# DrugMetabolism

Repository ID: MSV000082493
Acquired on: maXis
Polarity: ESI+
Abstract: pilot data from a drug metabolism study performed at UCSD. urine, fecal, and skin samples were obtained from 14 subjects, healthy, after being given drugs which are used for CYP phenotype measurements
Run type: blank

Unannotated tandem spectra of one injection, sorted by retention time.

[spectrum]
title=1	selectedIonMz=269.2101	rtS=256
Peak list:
* 223.193, 70
* 225.161, 43
* 227.104, 54
* 227.145, 100

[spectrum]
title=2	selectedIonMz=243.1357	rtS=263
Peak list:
* 118.963, 4
* 237.912, 4
* 243.134, 100

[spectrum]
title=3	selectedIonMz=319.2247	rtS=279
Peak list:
* 135.101, 4
* 215.162, 7
* 247.167, 11
* 273.879, 4
* 317.211, 5
* 319.224, 100

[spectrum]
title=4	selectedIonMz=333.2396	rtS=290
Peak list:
* 82.943, 8
* 121.058, 11
* 165.052, 8
* 224.118, 8
* 256.866, 7
* 287.859, 10
* 303.232, 7
* 328.954, 9
* 331.189, 7
* 331.212, 8
* 333.239, 100

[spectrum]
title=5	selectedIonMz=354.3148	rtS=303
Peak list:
* 77.005, 21
* 78.009, 11
* 97.045, 8
* 97.097, 7
* 99.063, 15
* 103.057, 8
* 109.097, 10
* 111.056, 12
* 117.071, 7
* 129.071, 6
* 131.087, 12
* 141.091, 7
* 153.082, 4
* 159.117, 14
* 162.902, 7
* 200.192, 5
* 255.214, 5
* 265.215, 7
* 295.271, 6
* 299.163, 7
* 301.251, 6
* 311.812, 5
* 313.293, 35
* 314.262, 6
* 314.296, 13
* 331.305, 100
* 331.390, 6
* 332.306, 36
* 332.925, 6
* 333.826, 4
* 336.304, 7
* 350.320, 7
* 352.351, 7
* 354.314, 23

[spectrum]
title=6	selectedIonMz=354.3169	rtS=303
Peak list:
* 78.006, 10
* 79.017, 6
* 85.101, 12
* 89.041, 11
* 101.056, 10
* 107.053, 11
* 111.046, 7
* 113.075, 11
* 117.066, 11
* 131.086, 24
* 132.096, 9
* 135.121, 10
* 141.105, 10
* 145.103, 7
* 147.081, 9
* 149.099, 10
* 155.176, 12
* 163.073, 8
* 165.024, 8
* 205.158, 8
* 239.136, 10
* 245.231, 11
* 251.210, 14
* 258.861, 7
* 293.086, 12
* 293.145, 7
* 295.281, 7
* 311.280, 10
* 313.289, 41
* 314.312, 10
* 317.254, 9
* 331.306, 100
* 332.306, 12
* 349.308, 24
* 352.306, 10
* 354.318, 86

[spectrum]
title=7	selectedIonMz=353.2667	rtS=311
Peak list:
* 77.004, 7
* 95.010, 6
* 101.042, 9
* 111.112, 6
* 115.056, 13
* 117.075, 10
* 123.917, 8
* 129.071, 9
* 131.086, 27
* 147.083, 7
* 149.133, 10
* 184.890, 5
* 201.859, 5
* 216.919, 4
* 218.007, 12
* 267.958, 5
* 285.823, 5
* 289.279, 8
* 295.190, 11
* 295.271, 10
* 311.276, 5
* 313.289, 20
* 313.309, 18
* 314.303, 5
* 317.282, 7
* 330.202, 5
* 331.303, 100
* 333.303, 13
* 335.291, 9
* 338.301, 8
* 338.345, 10
* 349.317, 19
* 353.271, 81

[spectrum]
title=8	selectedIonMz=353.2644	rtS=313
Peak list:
* 80.944, 8
* 85.044, 10
* 95.015, 20
* 97.103, 25
* 99.061, 12
* 111.065, 8
* 113.081, 12
* 117.074, 16
* 131.004, 10
* 131.085, 13
* 135.082, 11
* 135.106, 12
* 140.152, 9
* 147.051, 11
* 147.084, 14
* 167.008, 9
* 220.894, 10
* 226.159, 15
* 238.922, 10
* 240.221, 12
* 245.224, 9
* 251.272, 11
* 265.221, 9
* 273.141, 12
* 289.285, 8
* 295.280, 11
* 296.282, 10
* 313.297, 46
* 331.301, 100
* 332.315, 11
* 337.308, 9
* 338.354, 9
* 347.368, 10
* 349.320, 21
* 350.803, 9
* 351.255, 9

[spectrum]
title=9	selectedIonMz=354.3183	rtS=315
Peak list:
* 75.026, 8
* 76.890, 6
* 79.020, 8
* 83.085, 7
* 84.090, 12
* 89.040, 10
* 101.041, 29
* 107.050, 8
* 113.078, 11
* 131.083, 18
* 146.112, 9
* 149.097, 6
* 155.142, 20
* 157.106, 7
* 173.139, 11
* 190.130, 6
* 239.220, 9
* 240.823, 6
* 246.138, 12
* 258.855, 11
* 294.794, 7
* 295.277, 15
* 296.283, 8
* 297.788, 7
* 313.288, 5
* 314.293, 14
* 331.301, 100
* 331.356, 9
* 331.662, 13
* 332.310, 25
* 339.344, 9
* 349.314, 7
* 354.315, 26

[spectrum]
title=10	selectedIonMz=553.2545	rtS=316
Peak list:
* 113.063, 11
* 124.073, 7
* 142.929, 7
* 147.997, 7
* 148.939, 7
* 184.886, 8
* 208.913, 7
* 277.217, 9
* 321.925, 6
* 325.270, 4
* 330.933, 4
* 346.805, 5
* 350.079, 5
* 353.256, 7
* 398.939, 6
* 435.659, 9
* 446.726, 6
* 472.438, 5
* 494.720, 7
* 508.111, 5
* 509.965, 7
* 519.220, 6
* 550.630, 65
* 551.417, 4
* 551.630, 37
* 553.258, 100

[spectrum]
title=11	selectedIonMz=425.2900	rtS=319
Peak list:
* 160.912, 6
* 162.900, 9
* 175.034, 12
* 178.880, 11
* 192.978, 10
* 224.827, 7
* 242.978, 7
* 305.136, 8
* 320.767, 10
* 364.339, 8
* 366.124, 6
* 374.827, 6
* 381.925, 7
* 386.292, 9
* 425.291, 100

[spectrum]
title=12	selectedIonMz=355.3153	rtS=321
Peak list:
* 75.025, 10
* 77.003, 9
* 81.067, 5
* 85.103, 8
* 89.042, 6
* 95.015, 5
* 99.060, 7
* 100.076, 6
* 113.080, 4
* 123.076, 4
* 128.093, 5
* 129.073, 10
* 131.088, 9
* 145.101, 9
* 147.083, 21
* 153.162, 4
* 156.952, 6
* 161.102, 4
* 161.137, 7
* 179.142, 5
* 184.890, 5
* 186.141, 5
* 230.138, 6
* 242.864, 6
* 245.232, 7
* 265.103, 5
* 313.293, 38
* 331.252, 8
* 331.304, 100
* 332.304, 27
* 333.304, 11
* 334.312, 5
* 349.314, 15
* 353.265, 11
* 353.306, 5
* 355.317, 15

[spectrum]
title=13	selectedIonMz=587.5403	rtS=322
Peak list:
* 240.917, 6
* 263.896, 9
* 284.810, 12
* 293.977, 8
* 307.891, 5
* 317.968, 12
* 344.774, 6
* 350.900, 6
* 516.994, 8
* 521.906, 9
* 543.270, 4
* 550.430, 9
* 587.546, 100

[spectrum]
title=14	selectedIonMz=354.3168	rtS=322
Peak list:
* 75.024, 6
* 77.004, 14
* 89.041, 9
* 95.016, 18
* 99.062, 5
* 113.079, 11
* 117.072, 7
* 129.072, 7
* 131.089, 10
* 187.145, 4
* 253.148, 4
* 253.288, 5
* 273.207, 5
* 282.290, 7
* 295.287, 13
* 313.293, 35
* 314.292, 17
* 315.297, 5
* 319.301, 4
* 331.267, 6
* 331.302, 100
* 332.311, 16
* 333.297, 8
* 333.827, 4
* 338.298, 5
* 349.314, 9
* 350.338, 4
* 354.319, 64

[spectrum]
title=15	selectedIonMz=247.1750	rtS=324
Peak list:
* 124.084, 100
* 139.088, 11
* 148.996, 11
* 167.182, 10
* 185.129, 10
* 203.141, 24
* 212.146, 27
* 222.151, 9
* 228.194, 9

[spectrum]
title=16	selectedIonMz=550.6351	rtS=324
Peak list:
* 91.055, 7
* 161.020, 8
* 223.057, 7
* 232.067, 8
* 277.142, 7
* 282.046, 6
* 286.984, 7
* 299.065, 15
* 355.070, 12
* 371.105, 17
* 398.303, 5
* 413.981, 5
* 444.391, 4
* 446.706, 7
* 476.318, 6
* 485.651, 10
* 510.087, 5
* 524.168, 6
* 548.621, 9
* 550.631, 100

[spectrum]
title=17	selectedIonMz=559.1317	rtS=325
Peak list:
* 80.946, 2
* 162.910, 4
* 189.095, 3
* 209.035, 2
* 223.072, 2
* 225.060, 3
* 247.163, 3
* 249.922, 2
* 268.882, 3
* 283.052, 2
* 284.261, 2
* 295.095, 3
* 297.077, 2
* 301.207, 4
* 302.216, 3
* 303.240, 3
* 333.987, 2
* 356.078, 3
* 357.064, 8
* 359.226, 3
* 361.033, 4
* 371.109, 7
* 373.787, 2
* 375.088, 4
* 399.230, 3
* 400.731, 3
* 432.920, 2
* 514.316, 3
* 516.180, 2
* 557.280, 2
* 557.391, 2
* 559.132, 100

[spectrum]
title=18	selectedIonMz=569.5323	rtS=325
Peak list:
* 82.945, 7
* 149.966, 5
* 219.906, 5
* 229.059, 5
* 232.198, 9
* 284.304, 6
* 300.311, 6
* 301.325, 5
* 310.309, 10
* 311.312, 26
* 312.206, 6
* 312.299, 6
* 312.756, 3
* 314.746, 3
* 317.249, 13
* 327.349, 4
* 328.348, 4
* 402.738, 4
* 419.774, 6
* 447.733, 5
* 498.700, 8
* 514.071, 5
* 523.150, 6
* 537.174, 4
* 548.561, 5
* 549.929, 6
* 551.493, 6
* 552.517, 6
* 566.325, 5
* 566.520, 4
* 566.576, 8
* 567.324, 4
* 567.536, 4
* 569.533, 100

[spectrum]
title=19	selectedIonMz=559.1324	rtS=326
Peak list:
* 177.086, 6
* 184.884, 6
* 198.844, 7
* 212.040, 6
* 216.094, 4
* 226.037, 3
* 227.042, 7
* 230.893, 6
* 261.160, 5
* 263.161, 9
* 266.997, 7
* 268.825, 4
* 299.065, 5
* 300.793, 5
* 301.207, 3
* 302.221, 5
* 337.242, 6
* 359.066, 3
* 364.089, 6
* 373.080, 6
* 373.107, 13
* 374.088, 6
* 385.224, 5
* 404.731, 3
* 446.325, 4
* 447.075, 4
* 493.055, 4
* 516.737, 4
* 517.612, 3
* 537.656, 9
* 541.508, 5
* 550.756, 3
* 557.274, 4
* 557.316, 7
* 557.498, 4
* 559.130, 100

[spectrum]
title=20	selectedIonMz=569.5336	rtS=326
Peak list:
* 113.073, 7
* 135.001, 4
* 214.806, 5
* 233.120, 4
* 239.234, 5
* 265.825, 6
* 281.297, 12
* 282.303, 9
* 289.871, 4
* 295.898, 5
* 297.132, 4
* 311.315, 7
* 312.318, 4
* 329.732, 4
* 331.301, 5
* 342.835, 5
* 356.012, 8
* 387.225, 4
* 403.147, 8
* 407.248, 3
* 532.054, 4
* 551.537, 4
* 552.555, 4
* 563.748, 6
* 566.571, 18
* 566.621, 5
* 567.352, 4
* 567.392, 5
* 569.535, 100

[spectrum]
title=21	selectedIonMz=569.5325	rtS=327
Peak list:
* 118.968, 5
* 162.902, 3
* 203.128, 4
* 217.195, 5
* 242.844, 5
* 282.293, 3
* 283.283, 9
* 284.098, 5
* 294.860, 3
* 298.837, 4
* 301.212, 4
* 310.302, 6
* 311.261, 4
* 311.303, 7
* 312.766, 5
* 313.296, 5
* 313.339, 6
* 316.759, 4
* 327.343, 6
* 328.328, 4
* 336.780, 4
* 346.789, 5
* 369.813, 3
* 405.362, 5
* 421.951, 4
* 431.096, 7
* 443.745, 4
* 499.315, 4
* 518.122, 3
* 525.420, 5
* 526.143, 3
* 551.532, 6
* 555.507, 4
* 566.623, 8
* 567.296, 3
* 569.528, 100

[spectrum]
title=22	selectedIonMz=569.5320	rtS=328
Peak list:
* 103.059, 6
* 140.073, 7
* 184.870, 6
* 241.842, 3
* 244.166, 7
* 254.830, 5
* 284.815, 4
* 296.878, 9
* 301.908, 5
* 308.908, 4
* 309.013, 7
* 309.326, 7
* 312.767, 10
* 315.137, 7
* 317.248, 13
* 328.335, 5
* 366.773, 7
* 390.772, 7
* 400.733, 5
* 404.017, 4
* 425.200, 4
* 463.245, 6
* 502.150, 5
* 520.645, 4
* 551.494, 7
* 552.532, 6
* 565.563, 4
* 566.368, 7
* 566.569, 20
* 566.992, 8
* 567.258, 7
* 567.349, 4
* 567.407, 5
* 567.570, 6
* 567.747, 6
* 569.530, 100

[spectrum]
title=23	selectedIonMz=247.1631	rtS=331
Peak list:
* 124.068, 14
* 124.088, 100
* 125.087, 8
* 166.968, 10
* 189.090, 5
* 206.133, 6
* 221.148, 9

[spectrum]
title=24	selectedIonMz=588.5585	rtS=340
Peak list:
* 117.960, 8
* 196.865, 11
* 197.081, 9
* 290.172, 7
* 297.135, 13
* 299.139, 11
* 352.247, 13
* 391.204, 6
* 391.284, 11
* 394.997, 8
* 423.308, 8
* 447.709, 11
* 490.681, 13
* 544.194, 8
* 571.268, 10
* 577.425, 7
* 580.164, 8
* 586.381, 12
* 588.556, 100

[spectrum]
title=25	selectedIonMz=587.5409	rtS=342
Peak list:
* 80.945, 38
* 117.091, 45
* 136.044, 32
* 164.901, 22
* 184.885, 91
* 245.058, 32
* 248.857, 25
* 256.080, 26
* 261.059, 53
* 263.161, 21
* 269.103, 33
* 270.208, 39
* 297.988, 42
* 299.137, 100
* 313.062, 26
* 324.201, 37
* 348.995, 32
* 366.844, 33
* 371.176, 46
* 382.800, 37
* 402.026, 38
* 409.799, 38
* 419.696, 30
* 427.751, 32
* 430.431, 51
* 477.208, 34
* 478.707, 24
* 503.406, 28
* 504.199, 45
* 524.406, 38
* 586.037, 43

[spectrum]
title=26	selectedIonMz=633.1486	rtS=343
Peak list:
* 80.948, 4
* 171.009, 3
* 190.904, 4
* 204.055, 3
* 208.893, 2
* 224.059, 5
* 225.062, 6
* 238.958, 3
* 244.841, 3
* 263.160, 3
* 266.994, 3
* 271.819, 2
* 281.025, 2
* 298.077, 3
* 299.067, 5
* 300.064, 2
* 356.058, 3
* 361.033, 5
* 371.106, 7
* 372.107, 4
* 373.096, 3
* 373.122, 3
* 405.747, 2
* 414.973, 2
* 426.746, 3
* 428.743, 4
* 431.100, 4
* 504.608, 2
* 536.211, 2
* 565.163, 3
* 582.134, 4
* 586.665, 3
* 591.074, 2
* 619.213, 3
* 629.445, 2
* 633.150, 100

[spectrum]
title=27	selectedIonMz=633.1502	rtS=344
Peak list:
* 101.069, 2
* 151.150, 3
* 167.055, 2
* 223.063, 5
* 225.060, 4
* 225.748, 3
* 226.066, 2
* 249.105, 2
* 282.053, 2
* 298.892, 2
* 299.086, 4
* 301.058, 2
* 322.035, 2
* 355.070, 2
* 355.768, 2
* 357.077, 6
* 358.085, 2
* 359.002, 2
* 359.052, 2
* 371.098, 5
* 372.098, 7
* 373.099, 17
* 374.114, 3
* 420.723, 2
* 433.275, 2
* 447.124, 3
* 448.141, 2
* 460.992, 2
* 502.585, 2
* 504.851, 2
* 520.343, 2
* 531.361, 3
* 535.971, 2
* 553.713, 2
* 631.404, 2
* 633.147, 100

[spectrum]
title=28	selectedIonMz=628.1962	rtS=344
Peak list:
* 99.070, 6
* 121.015, 9
* 125.133, 10
* 154.997, 7
* 209.912, 6
* 213.111, 9
* 218.919, 7
* 223.060, 42
* 224.065, 21
* 226.067, 9
* 270.973, 11
* 281.053, 15
* 282.050, 18
* 284.986, 9
* 285.017, 7
* 297.077, 21
* 299.055, 9
* 303.827, 6
* 340.355, 7
* 355.068, 100
* 356.056, 12
* 357.064, 27
* 359.031, 10
* 371.100, 91
* 372.101, 34
* 373.083, 13
* 374.073, 8
* 391.318, 8
* 427.216, 7
* 429.084, 34
* 445.116, 16
* 446.125, 7
* 464.115, 8
* 515.655, 6
* 577.044, 7
* 625.288, 11

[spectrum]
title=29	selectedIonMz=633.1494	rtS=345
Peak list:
* 80.935, 4
* 151.047, 3
* 167.055, 4
* 178.012, 4
* 207.026, 4
* 223.064, 3
* 227.036, 3
* 242.853, 4
* 256.819, 4
* 268.814, 4
* 294.949, 3
* 298.788, 4
* 300.095, 7
* 345.774, 3
* 350.179, 3
* 354.784, 3
* 355.078, 12
* 356.066, 5
* 357.068, 10
* 371.105, 3
* 372.118, 7
* 373.100, 19
* 385.862, 3
* 419.724, 4
* 446.119, 3
* 447.118, 3
* 456.951, 3
* 489.094, 3
* 504.951, 3
* 517.409, 3
* 529.958, 5
* 531.405, 5
* 536.064, 5
* 630.563, 4
* 631.496, 4
* 633.152, 100

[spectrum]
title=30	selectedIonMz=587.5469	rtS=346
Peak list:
* 195.098, 4
* 200.950, 5
* 226.105, 7
* 261.151, 5
* 284.819, 8
* 299.141, 37
* 300.137, 18
* 301.139, 4
* 332.298, 8
* 389.275, 7
* 444.856, 5
* 505.750, 8
* 511.231, 5
* 522.116, 6
* 522.956, 6
* 544.642, 6
* 573.401, 5
* 587.555, 100

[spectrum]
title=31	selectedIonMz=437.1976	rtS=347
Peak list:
* 128.952, 11
* 189.017, 9
* 243.169, 8
* 252.874, 7
* 254.283, 12
* 366.194, 12
* 389.202, 9
* 396.176, 8
* 434.368, 6
* 435.209, 11
* 437.193, 100

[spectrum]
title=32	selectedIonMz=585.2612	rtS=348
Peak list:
* 115.963, 45
* 137.053, 34
* 153.027, 40
* 208.890, 40
* 220.093, 27
* 220.956, 34
* 225.877, 22
* 240.127, 28
* 256.258, 39
* 263.159, 22
* 284.808, 41
* 286.140, 41
* 298.889, 44
* 299.136, 100
* 300.126, 32
* 301.841, 36
* 324.020, 28
* 383.301, 24
* 385.117, 27
* 401.996, 38
* 415.204, 39
* 446.696, 47
* 447.124, 33
* 463.976, 31
* 479.490, 22
* 525.400, 31
* 542.971, 36
* 552.244, 22
* 564.225, 25
* 571.071, 28
* 583.456, 36
* 585.264, 27

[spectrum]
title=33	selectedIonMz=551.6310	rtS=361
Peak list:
* 148.982, 16
* 216.103, 11
* 219.016, 11
* 226.016, 9
* 235.965, 10
* 242.844, 7
* 254.824, 8
* 265.103, 13
* 266.923, 12
* 267.080, 12
* 267.259, 11
* 281.267, 13
* 283.257, 12
* 284.818, 7
* 285.004, 9
* 326.272, 13
* 385.175, 12
* 386.105, 11
* 416.746, 9
* 427.444, 9
* 431.015, 10
* 442.973, 8
* 458.309, 11
* 463.791, 11
* 502.007, 7
* 509.364, 14
* 511.406, 10
* 513.012, 10
* 513.411, 9
* 535.472, 19
* 535.534, 13
* 546.463, 7
* 549.227, 8
* 551.632, 100

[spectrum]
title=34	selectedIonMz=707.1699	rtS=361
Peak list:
* 140.066, 7
* 184.885, 11
* 198.863, 8
* 204.020, 7
* 223.011, 6
* 252.872, 7
* 299.266, 12
* 309.887, 7
* 316.759, 6
* 342.769, 7
* 342.813, 10
* 346.786, 10
* 353.798, 8
* 355.913, 8
* 365.140, 6
* 369.262, 11
* 371.819, 9
* 427.906, 7
* 468.662, 8
* 473.131, 13
* 477.169, 7
* 477.218, 8
* 485.687, 6
* 491.998, 6
* 495.261, 7
* 504.527, 7
* 504.678, 6
* 553.695, 8
* 605.759, 6
* 644.043, 8
* 645.023, 6
* 657.602, 18
* 662.911, 10
* 665.033, 8
* 673.236, 8
* 707.168, 100

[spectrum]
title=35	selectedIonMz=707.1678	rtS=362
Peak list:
* 82.942, 2
* 149.066, 2
* 151.039, 2
* 208.888, 2
* 220.873, 2
* 226.059, 2
* 232.979, 2
* 243.850, 2
* 267.011, 2
* 297.091, 3
* 298.085, 2
* 300.058, 4
* 356.069, 2
* 357.069, 5
* 358.987, 2
* 361.030, 3
* 362.040, 2
* 372.079, 2
* 373.106, 2
* 374.102, 2
* 375.101, 2
* 428.996, 2
* 430.087, 3
* 431.095, 3
* 432.091, 3
* 446.124, 2
* 471.382, 2
* 502.017, 2
* 506.101, 2
* 511.537, 2
* 527.671, 2
* 576.587, 2
* 682.521, 2
* 684.984, 2
* 703.492, 2
* 707.169, 100

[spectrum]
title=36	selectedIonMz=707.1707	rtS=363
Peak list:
* 143.978, 2
* 148.979, 2
* 156.009, 2
* 162.049, 2
* 191.998, 3
* 203.018, 2
* 223.067, 7
* 225.061, 4
* 268.974, 2
* 269.022, 2
* 298.088, 3
* 318.832, 2
* 322.043, 2
* 341.942, 2
* 342.770, 3
* 344.996, 2
* 355.083, 3
* 356.074, 2
* 357.068, 3
* 372.107, 2
* 373.093, 3
* 429.089, 3
* 445.120, 2
* 446.116, 4
* 447.126, 2
* 448.104, 3
* 467.681, 2
* 480.340, 2
* 481.807, 2
* 564.011, 2
* 587.732, 2
* 663.484, 2
* 690.980, 2
* 693.053, 2
* 705.393, 2
* 707.168, 100

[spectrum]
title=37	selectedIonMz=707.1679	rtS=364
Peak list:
* 208.034, 2
* 271.979, 2
* 278.806, 3
* 283.049, 3
* 284.811, 2
* 301.065, 2
* 306.897, 3
* 321.119, 3
* 343.028, 2
* 355.063, 6
* 356.070, 8
* 357.074, 3
* 358.067, 2
* 362.665, 3
* 364.765, 3
* 371.103, 8
* 373.106, 2
* 376.748, 4
* 389.826, 3
* 430.088, 3
* 453.004, 2
* 493.413, 3
* 501.163, 2
* 502.719, 3
* 506.823, 2
* 535.733, 3
* 541.006, 3
* 575.732, 3
* 580.410, 2
* 583.139, 3
* 591.672, 2
* 611.053, 4
* 641.824, 2
* 663.457, 3
* 691.876, 4
* 707.169, 100

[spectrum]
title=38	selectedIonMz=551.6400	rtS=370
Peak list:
* 80.947, 57
* 158.983, 76
* 216.914, 61
* 272.878, 74
* 283.262, 100
* 295.269, 52
* 298.347, 100
* 299.305, 57
* 300.328, 59
* 313.285, 98
* 358.746, 65
* 363.787, 91
* 397.789, 52
* 435.220, 59
* 444.988, 54
* 486.103, 70
* 526.991, 35
* 535.511, 52
* 540.298, 54
* 549.290, 87

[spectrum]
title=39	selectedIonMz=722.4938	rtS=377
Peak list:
* 90.976, 4
* 100.110, 4
* 208.893, 5
* 226.952, 5
* 373.910, 5
* 540.681, 5
* 551.327, 5
* 552.329, 6
* 553.967, 4
* 556.804, 4
* 607.388, 13
* 639.037, 5
* 663.458, 24
* 664.460, 13
* 685.437, 100
* 686.451, 24
* 687.094, 8

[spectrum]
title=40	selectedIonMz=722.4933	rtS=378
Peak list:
* 495.262, 7
* 551.335, 5
* 607.385, 5
* 607.406, 6
* 608.402, 9
* 663.455, 19
* 664.449, 11
* 685.435, 100
* 686.439, 27
